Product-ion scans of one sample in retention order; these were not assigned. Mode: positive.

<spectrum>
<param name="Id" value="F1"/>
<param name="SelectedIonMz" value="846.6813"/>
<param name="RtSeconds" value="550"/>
<mass>116.970 184.074 185.079 195.035 518.482 787.566 787.601 788.611 788.655 846.686</mass>
<rel_int>2 12 2 28 2 2 3 27 5 100</rel_int>
</spectrum>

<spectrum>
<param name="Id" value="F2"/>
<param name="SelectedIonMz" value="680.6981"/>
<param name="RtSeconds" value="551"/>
<mass>59.062 369.354 439.198 495.260 551.320 551.339 607.391 622.638 644.638 662.673 663.451 663.497</mass>
<rel_int>5 7 4 28 15 12 34 4 6 5 100 6</rel_int>
</spectrum>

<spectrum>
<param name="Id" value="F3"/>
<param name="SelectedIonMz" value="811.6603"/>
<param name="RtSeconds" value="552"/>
<mass>184.073 185.077 489.391 490.405 513.403 538.499 598.493 600.500 624.494 628.515 752.566 752.594 794.643 809.042 811.659</mass>
<rel_int>32 3 2 2 2 1 1 3 1 2 1 1 4 2 100</rel_int>
</spectrum>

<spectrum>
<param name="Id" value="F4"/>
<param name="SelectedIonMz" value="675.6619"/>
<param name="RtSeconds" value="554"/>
<mass>360.351 640.624 675.662</mass>
<rel_int>47 100 13</rel_int>
</spectrum>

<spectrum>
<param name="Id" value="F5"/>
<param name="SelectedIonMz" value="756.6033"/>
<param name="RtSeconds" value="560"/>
<mass>184.073 337.239 355.252 397.291 636.526 696.579 714.583 714.639 721.613 756.602</mass>
<rel_int>2 12 5 2 1 29 1 1 1 100</rel_int>
</spectrum>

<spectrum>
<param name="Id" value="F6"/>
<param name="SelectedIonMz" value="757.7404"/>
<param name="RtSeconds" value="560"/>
<mass>83.087 100.113 184.072 195.043 337.244 338.243 355.259 697.584 715.582 757.739</mass>
<rel_int>1 26 5 1 4 3 2 14 2 100</rel_int>
</spectrum>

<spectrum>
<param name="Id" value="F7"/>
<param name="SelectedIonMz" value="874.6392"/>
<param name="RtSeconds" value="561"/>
<mass>217.018 680.618 874.641</mass>
<rel_int>31 81 100</rel_int>
</spectrum>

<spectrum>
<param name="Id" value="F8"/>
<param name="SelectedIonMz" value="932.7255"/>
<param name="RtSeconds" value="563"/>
<mass>337.273 587.464 611.462 613.480 621.483 623.499 625.515 915.698 932.730</mass>
<rel_int>3 1 4 2 31 25 3 14 100</rel_int>
</spectrum>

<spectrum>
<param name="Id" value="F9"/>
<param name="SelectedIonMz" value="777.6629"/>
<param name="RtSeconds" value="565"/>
<mass>59.064 114.092 184.071 195.031 371.093 371.105 709.359 759.715 759.743 760.775 777.669</mass>
<rel_int>9 1 7 4 2 1 4 9 11 3 100</rel_int>
</spectrum>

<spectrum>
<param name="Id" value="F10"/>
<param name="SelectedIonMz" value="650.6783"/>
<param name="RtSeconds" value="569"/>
<mass>264.267 282.315 296.343 300.323 354.366 368.390 632.632 632.666 633.641 633.669 650.676</mass>
<rel_int>3 18 1 5 2 7 13 30 1 1 100</rel_int>
</spectrum>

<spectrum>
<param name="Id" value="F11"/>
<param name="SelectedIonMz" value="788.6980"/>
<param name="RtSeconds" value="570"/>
<mass>184.072 337.270 489.389 491.405 493.422 515.405 517.423 519.439 545.456 547.467 573.483 575.496 601.514 770.732 771.648</mass>
<rel_int>44 7 22 55 8 7 43 8 24 20 100 9 46 5 13</rel_int>
</spectrum>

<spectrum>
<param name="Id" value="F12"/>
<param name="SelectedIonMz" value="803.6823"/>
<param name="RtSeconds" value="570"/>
<mass>59.063 184.072 185.075 195.033 219.174 505.423 505.520 522.523 523.526 547.466 548.468 548.499 745.582 785.718 785.748 786.729 801.091 803.681</mass>
<rel_int>5 6 1 1 1 1 1 8 8 1 1 1 2 1 10 1 1 100</rel_int>
</spectrum>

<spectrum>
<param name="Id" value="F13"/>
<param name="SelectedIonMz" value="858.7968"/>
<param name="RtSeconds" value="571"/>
<mass>545.452 547.469 549.483 573.480 575.498 841.687</mass>
<rel_int>5 100 35 4 14 22</rel_int>
</spectrum>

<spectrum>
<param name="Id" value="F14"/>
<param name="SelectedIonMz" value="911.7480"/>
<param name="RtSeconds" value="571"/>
<mass>547.459 597.474 598.466 598.491 599.491 600.491 601.499 602.514 613.497 616.500 717.584 836.516 848.539 853.683 894.668 894.721 894.748 911.738</mass>
<rel_int>3 5 2 4 14 10 6 4 2 2 16 2 3 5 3 9 3 100</rel_int>
</spectrum>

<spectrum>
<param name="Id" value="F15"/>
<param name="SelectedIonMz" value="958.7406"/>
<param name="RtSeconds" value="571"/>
<mass>613.476 623.491 647.500 649.518 941.712 958.743</mass>
<rel_int>6 2 51 16 13 100</rel_int>
</spectrum>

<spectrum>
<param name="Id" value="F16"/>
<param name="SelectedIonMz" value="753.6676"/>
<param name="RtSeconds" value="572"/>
<mass>59.064 430.374 482.424 496.448 510.455 694.501 694.517 736.621 753.662</mass>
<rel_int>7 2 3 2 2 5 3 8 100</rel_int>
</spectrum>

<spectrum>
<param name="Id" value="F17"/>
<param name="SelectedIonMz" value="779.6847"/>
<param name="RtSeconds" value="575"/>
<mass>59.063 221.046 222.050 253.038 474.333 492.340 726.601 732.585 738.421 744.622 762.627</mass>
<rel_int>8 11 4 5 14 10 5 7 7 100 23</rel_int>
</spectrum>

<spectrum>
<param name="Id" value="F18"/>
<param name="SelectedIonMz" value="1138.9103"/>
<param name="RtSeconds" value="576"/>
<mass>265.253 359.258 361.267 369.236 377.272 387.252 405.263 417.375 423.275 482.368 557.378 705.527 1080.713 1138.914</mass>
<rel_int>2 2 2 2 2 2 3 4 4 1 7 34 2 100</rel_int>
</spectrum>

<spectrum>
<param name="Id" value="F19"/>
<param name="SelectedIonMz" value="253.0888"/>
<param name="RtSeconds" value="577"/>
<mass>59.063 116.968 134.978 195.036 253.087</mass>
<rel_int>39 56 5 100 11</rel_int>
</spectrum>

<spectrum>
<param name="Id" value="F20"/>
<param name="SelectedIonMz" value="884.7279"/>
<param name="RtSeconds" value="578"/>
<mass>571.464 573.484 575.497 577.516 613.475 867.702 884.728</mass>
<rel_int>3 63 43 6 3 22 100</rel_int>
</spectrum>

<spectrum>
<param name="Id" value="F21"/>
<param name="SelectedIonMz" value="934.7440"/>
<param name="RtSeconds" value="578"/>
<mass>337.275 589.485 613.480 621.490 623.497 625.514 917.722 934.741</mass>
<rel_int>2 3 3 3 56 9 15 100</rel_int>
</spectrum>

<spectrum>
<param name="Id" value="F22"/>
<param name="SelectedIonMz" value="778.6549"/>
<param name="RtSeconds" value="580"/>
<mass>221.047 237.041 461.294 473.334 479.303 489.335 491.327 491.338 507.332 519.434 522.521 577.518 725.609 731.588 743.616 760.742 761.626 778.660</mass>
<rel_int>12 7 6 12 7 6 7 9 7 6 15 7 9 6 100 22 23 85</rel_int>
</spectrum>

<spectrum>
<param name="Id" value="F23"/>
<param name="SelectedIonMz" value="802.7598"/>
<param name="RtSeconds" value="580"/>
<mass>184.073 264.268 502.495 503.403 505.420 520.509 522.519 547.471 573.485 587.495 601.526 784.746 802.759</mass>
<rel_int>9 15 12 5 5 6 8 5 5 4 6 100 58</rel_int>
</spectrum>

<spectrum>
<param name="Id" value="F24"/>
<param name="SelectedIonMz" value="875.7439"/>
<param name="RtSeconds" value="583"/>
<mass>59.062 103.086 184.073 195.042 575.508 575.523 578.530 602.509 817.656 843.729 858.670 858.778</mass>
<rel_int>47 10 45 27 53 35 12 72 42 42 57 100</rel_int>
</spectrum>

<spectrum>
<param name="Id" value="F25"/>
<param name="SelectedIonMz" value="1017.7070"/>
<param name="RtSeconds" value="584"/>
<mass>195.035 672.501 696.483 822.670 823.641 823.675 927.760 1017.703</mass>
<rel_int>71 3 3 8 7 17 4 100</rel_int>
</spectrum>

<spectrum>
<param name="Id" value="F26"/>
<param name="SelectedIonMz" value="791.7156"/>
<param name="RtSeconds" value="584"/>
<mass>491.407 492.408 493.423 494.425 517.422 518.428 519.437 520.439 546.457 547.466 548.471 549.483 550.487 574.494 575.497 576.503 604.529 774.661</mass>
<rel_int>8 13 17 25 18 32 10 19 5 6 17 6 12 6 43 100 9 8</rel_int>
</spectrum>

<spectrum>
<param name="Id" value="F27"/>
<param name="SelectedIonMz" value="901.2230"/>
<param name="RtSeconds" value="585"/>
<mass>184.072 236.032 591.533 595.770 596.452 596.774 597.774 598.772 611.894 612.875 613.882 883.633 897.680 897.718 901.227</mass>
<rel_int>9 2 2 8 4 28 24 3 3 30 5 3 13 12 100</rel_int>
</spectrum>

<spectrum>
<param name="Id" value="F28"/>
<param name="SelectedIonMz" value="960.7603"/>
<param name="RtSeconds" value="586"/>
<mass>613.475 615.502 647.494 649.515 651.528 943.727 943.807 960.761</mass>
<rel_int>2 4 5 47 6 13 3 100</rel_int>
</spectrum>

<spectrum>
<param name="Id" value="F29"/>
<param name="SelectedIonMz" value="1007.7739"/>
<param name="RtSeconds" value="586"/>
<mass>59.063 184.074 195.038 812.617 813.575 813.621 813.678 813.747 821.653 833.648 837.694 908.533 922.671 947.656 990.839 990.852 1007.770</mass>
<rel_int>4 4 4 2 2 10 23 2 3 1 3 1 6 4 1 2 100</rel_int>
</spectrum>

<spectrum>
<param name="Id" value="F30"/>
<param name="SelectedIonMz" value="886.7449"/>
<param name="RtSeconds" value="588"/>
<mass>575.499 577.515 613.477 869.716 886.741</mass>
<rel_int>100 17 5 25 53</rel_int>
</spectrum>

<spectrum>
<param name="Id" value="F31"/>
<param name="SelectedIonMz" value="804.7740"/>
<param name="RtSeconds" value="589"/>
<mass>284.294 302.302 504.508 505.424 507.440 519.437 522.520 533.453 540.528 545.451 547.472 548.538 561.484 575.498 589.516 745.474 786.764 804.772</mass>
<rel_int>3 2 2 2 5 3 35 4 12 3 4 3 4 4 4 2 14 100</rel_int>
</spectrum>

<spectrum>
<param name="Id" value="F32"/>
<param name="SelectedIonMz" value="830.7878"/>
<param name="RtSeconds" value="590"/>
<mass>184.073 522.513 531.441 533.452 535.465 545.453 548.536 550.552 559.467 566.549 573.481 575.499 599.503 601.522 812.766 812.792 813.700 830.782</mass>
<rel_int>12 7 6 65 13 17 26 16 28 10 19 20 22 8 10 7 21 100</rel_int>
</spectrum>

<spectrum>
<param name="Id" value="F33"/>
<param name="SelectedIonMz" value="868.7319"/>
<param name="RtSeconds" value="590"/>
<mass>261.219 569.447 571.467 573.482 597.482 599.498 601.507 833.690 851.703 868.728</mass>
<rel_int>2 2 43 34 31 15 2 3 29 100</rel_int>
</spectrum>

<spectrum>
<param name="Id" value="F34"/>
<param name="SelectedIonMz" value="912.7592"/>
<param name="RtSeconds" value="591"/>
<mass>599.499 601.514 603.530 613.477 895.731 912.756</mass>
<rel_int>6 100 14 6 26 58</rel_int>
</spectrum>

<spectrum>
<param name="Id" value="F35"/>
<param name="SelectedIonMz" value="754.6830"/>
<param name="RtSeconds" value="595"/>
<mass>481.421 495.439 509.454 523.464 537.482 754.685</mass>
<rel_int>38 41 53 26 26 100</rel_int>
</spectrum>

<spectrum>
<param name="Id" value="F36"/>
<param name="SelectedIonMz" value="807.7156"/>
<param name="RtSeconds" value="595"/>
<mass>59.063 184.074 185.076 522.440 524.529 536.487 548.474 550.492 551.481 562.462 578.502 578.529 624.490 624.566 748.550 789.766 789.783 807.709</mass>
<rel_int>7 19 3 2 1 2 1 1 2 2 1 1 1 3 5 5 1 100</rel_int>
</spectrum>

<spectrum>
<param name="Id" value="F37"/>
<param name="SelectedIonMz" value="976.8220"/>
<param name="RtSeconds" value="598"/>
<mass>100.113 184.075 599.482 599.510 623.475 623.502 625.512 631.518 647.508 649.548 782.566 894.711 909.736 927.730 944.745 944.795 959.736 976.828</mass>
<rel_int>12 3 7 15 4 17 8 3 10 3 47 2 3 3 2 3 2 100</rel_int>
</spectrum>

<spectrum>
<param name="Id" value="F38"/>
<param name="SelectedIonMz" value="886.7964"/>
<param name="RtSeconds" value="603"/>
<mass>59.064 277.223 575.500 589.484 869.714 883.963</mass>
<rel_int>73 5 19 6 100 6</rel_int>
</spectrum>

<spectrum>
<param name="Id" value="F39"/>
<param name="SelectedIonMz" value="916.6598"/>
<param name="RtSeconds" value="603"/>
<mass>601.513 602.519 603.531 604.535 605.539 616.498 617.501 899.748</mass>
<rel_int>6 11 45 92 100 6 5 37</rel_int>
</spectrum>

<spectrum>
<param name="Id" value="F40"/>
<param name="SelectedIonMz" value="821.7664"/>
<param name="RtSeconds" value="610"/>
<mass>521.454 522.457 523.470 524.473 547.469 548.474 549.485 550.488 575.500 576.504 577.514 578.519 604.534 804.708</mass>
<rel_int>27 48 38 67 51 100 34 70 34 82 8 19 9 7</rel_int>
</spectrum>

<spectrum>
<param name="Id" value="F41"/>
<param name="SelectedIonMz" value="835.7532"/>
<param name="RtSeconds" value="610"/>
<mass>59.064 184.073 521.438 522.462 523.479 524.470 535.470 538.490 547.458 548.466 549.476 550.491 564.499 575.488 576.490 576.511 577.513 817.807</mass>
<rel_int>49 68 48 69 40 87 40 41 57 100 54 73 79 66 96 50 55 43</rel_int>
</spectrum>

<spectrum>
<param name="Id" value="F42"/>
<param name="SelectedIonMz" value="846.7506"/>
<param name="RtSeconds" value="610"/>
<mass>263.236 547.467 549.482 573.482 575.498 577.512 601.514 603.529 811.712 829.723 844.033 846.746</mass>
<rel_int>9 68 100 89 88 4 64 5 6 38 6 68</rel_int>
</spectrum>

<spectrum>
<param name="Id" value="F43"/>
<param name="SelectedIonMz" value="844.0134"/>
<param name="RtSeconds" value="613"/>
<mass>184.072 250.249 340.307 544.545 546.541 569.471 571.460 577.499 577.521 578.521 601.518 785.560 785.586 785.644 826.680 826.706 826.747 826.785</mass>
<rel_int>63 13 23 52 19 11 13 10 62 100 12 22 27 30 14 9 23 70</rel_int>
</spectrum>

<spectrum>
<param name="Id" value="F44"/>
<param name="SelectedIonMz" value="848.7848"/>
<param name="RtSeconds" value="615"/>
<mass>547.467 548.472 549.479 550.489 551.492 552.504 553.507 573.481 574.488 575.493 576.504 577.507 579.523 602.519 603.521 604.534 605.536 831.728</mass>
<rel_int>11 33 56 72 75 9 9 22 71 100 68 80 7 15 23 8 13 25</rel_int>
</spectrum>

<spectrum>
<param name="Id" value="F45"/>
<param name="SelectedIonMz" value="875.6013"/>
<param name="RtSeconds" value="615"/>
<mass>574.488 575.494 576.502 577.507 578.510 579.521 580.526 599.500 600.503 601.506 602.511 603.522 604.523 840.733 857.742 858.745</mass>
<rel_int>12 36 73 100 69 8 5 6 32 64 52 18 14 5 9 52</rel_int>
</spectrum>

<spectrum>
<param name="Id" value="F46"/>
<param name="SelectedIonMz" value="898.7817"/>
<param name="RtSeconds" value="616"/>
<mass>263.237 337.273 339.289 575.500 599.498 601.513 603.528 863.742 881.751 895.892 898.776</mass>
<rel_int>8 4 5 4 87 100 20 9 77 5 79</rel_int>
</spectrum>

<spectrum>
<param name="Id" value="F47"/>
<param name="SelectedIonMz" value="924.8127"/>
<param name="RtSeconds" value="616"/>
<mass>575.499 576.503 577.507 578.520 579.522 599.498 601.515 602.519 603.522 605.538 623.500 624.503 625.510 626.518 627.525 650.519 651.523 907.761</mass>
<rel_int>24 60 59 15 13 12 43 96 100 12 12 32 51 36 64 16 21 99</rel_int>
</spectrum>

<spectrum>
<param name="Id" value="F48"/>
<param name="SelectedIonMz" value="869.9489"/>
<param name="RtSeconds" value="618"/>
<mass>250.250 535.452 561.489 563.497 570.563 572.558 572.578 575.495 589.521 598.587 601.499 602.533 811.580 811.606 811.644 811.665 852.727 852.794</mass>
<rel_int>40 32 25 27 29 57 100 63 28 89 44 47 49 70 27 61 59 42</rel_int>
</spectrum>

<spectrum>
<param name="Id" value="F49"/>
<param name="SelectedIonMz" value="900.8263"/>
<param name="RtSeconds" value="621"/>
<mass>339.288 575.500 576.503 577.511 578.519 579.523 599.499 600.504 601.510 602.520 603.523 604.534 605.538 625.516 626.518 627.523 865.750 883.761</mass>
<rel_int>5 7 17 26 30 29 23 67 96 86 100 18 19 4 18 24 9 87</rel_int>
</spectrum>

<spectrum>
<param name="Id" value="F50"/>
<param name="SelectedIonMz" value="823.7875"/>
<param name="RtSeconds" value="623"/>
<mass>523.471 524.474 549.486 550.489 551.501 552.505 577.516 578.521</mass>
<rel_int>29 51 54 100 16 34 19 45</rel_int>
</spectrum>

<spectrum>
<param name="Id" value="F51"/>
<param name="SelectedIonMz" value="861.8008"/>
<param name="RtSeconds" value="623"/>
<mass>561.484 562.487 563.500 564.504 574.490 575.500 576.504 578.520 587.498 588.503 589.516 590.520 601.517 602.517 603.532 604.534 843.824 844.741</mass>
<rel_int>38 75 54 100 10 28 64 8 26 59 14 26 23 57 10 27 47 24</rel_int>
</spectrum>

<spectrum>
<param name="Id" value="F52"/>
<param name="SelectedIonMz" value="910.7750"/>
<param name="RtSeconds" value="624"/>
<mass>264.269 563.503 565.517 587.496 589.513 591.535 601.503 611.497 612.607 613.511 623.498 625.511 630.614 637.512 828.707 892.838 893.757 910.778</mass>
<rel_int>2 7 5 2 13 2 1 2 3 3 2 1 8 2 2 11 7 100</rel_int>
</spectrum>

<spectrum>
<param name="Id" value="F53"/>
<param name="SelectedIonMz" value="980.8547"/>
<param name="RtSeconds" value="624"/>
<mass>100.112 184.071 575.495 576.497 578.523 601.523 602.526 603.532 649.511 785.583 786.599 786.646 895.706 920.684 945.801 963.811 963.870 980.857</mass>
<rel_int>6 3 2 2 2 2 2 3 3 1 21 1 2 2 2 1 2 100</rel_int>
</spectrum>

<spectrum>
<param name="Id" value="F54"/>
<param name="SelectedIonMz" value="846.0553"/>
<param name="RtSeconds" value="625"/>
<mass>184.071 252.269 546.533 546.561 546.586 547.470 548.568 549.476 566.591 573.483 574.474 574.580 580.547 787.598 828.796 828.830</mass>
<rel_int>22 12 7 53 10 19 41 16 13 15 13 20 5 50 36 100</rel_int>
</spectrum>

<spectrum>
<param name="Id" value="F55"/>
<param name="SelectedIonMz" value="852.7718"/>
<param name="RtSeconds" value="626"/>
<mass>549.486 550.492 551.496 552.496 553.504 554.513 555.517 575.499 576.507 577.509 578.511 579.519 580.524 581.536 603.532 606.541 852.778</mass>
<rel_int>5 3 13 11 11 7 5 6 4 18 20 18 6 3 2 1 100</rel_int>
</spectrum>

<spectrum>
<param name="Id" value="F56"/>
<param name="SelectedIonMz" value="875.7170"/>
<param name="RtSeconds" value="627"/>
<mass>263.237 265.252 575.499 576.502 577.514 578.517 601.514 602.518 603.534 604.533 840.747 858.758 872.973</mass>
<rel_int>8 4 83 91 78 86 84 100 15 30 7 44 7</rel_int>
</spectrum>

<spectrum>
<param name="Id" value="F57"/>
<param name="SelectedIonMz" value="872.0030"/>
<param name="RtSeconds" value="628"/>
<mass>252.269 572.574 573.487 574.488 574.579 574.598 575.507 598.481 598.579 598.601 599.495 600.511 600.604 600.631 813.607 854.723 854.808 854.835</mass>
<rel_int>12 100 14 23 13 10 8 11 13 14 16 8 18 10 12 16 19 17</rel_int>
</spectrum>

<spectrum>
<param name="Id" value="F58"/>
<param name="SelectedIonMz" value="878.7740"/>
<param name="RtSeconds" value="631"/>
<mass>184.074 369.357 575.500 576.501 577.507 578.513 579.518 580.525 581.531 602.520 603.523 604.526 605.530 606.541 607.547 843.761 861.770</mass>
<rel_int>4 5 6 24 69 97 100 67 44 19 55 85 66 9 7 4 24</rel_int>
</spectrum>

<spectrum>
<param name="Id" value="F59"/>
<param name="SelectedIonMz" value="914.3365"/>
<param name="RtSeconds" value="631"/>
<mass>592.536 599.504 601.517 603.530 608.857 609.865 610.871 611.876 612.884 613.888 895.865 914.326</mass>
<rel_int>2 1 2 2 3 29 32 23 13 5 6 100</rel_int>
</spectrum>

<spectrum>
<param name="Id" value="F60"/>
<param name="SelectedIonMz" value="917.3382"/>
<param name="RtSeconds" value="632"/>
<mass>611.876 612.884 613.891 614.893 917.341</mass>
<rel_int>8 81 48 4 100</rel_int>
</spectrum>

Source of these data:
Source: Homo sapiens
Run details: treatment: before aromatase inhibitor therapy; time: baseline; material: serum; clinical group: no significant arthralgia, stayed on therapy; method: positive mode
Study: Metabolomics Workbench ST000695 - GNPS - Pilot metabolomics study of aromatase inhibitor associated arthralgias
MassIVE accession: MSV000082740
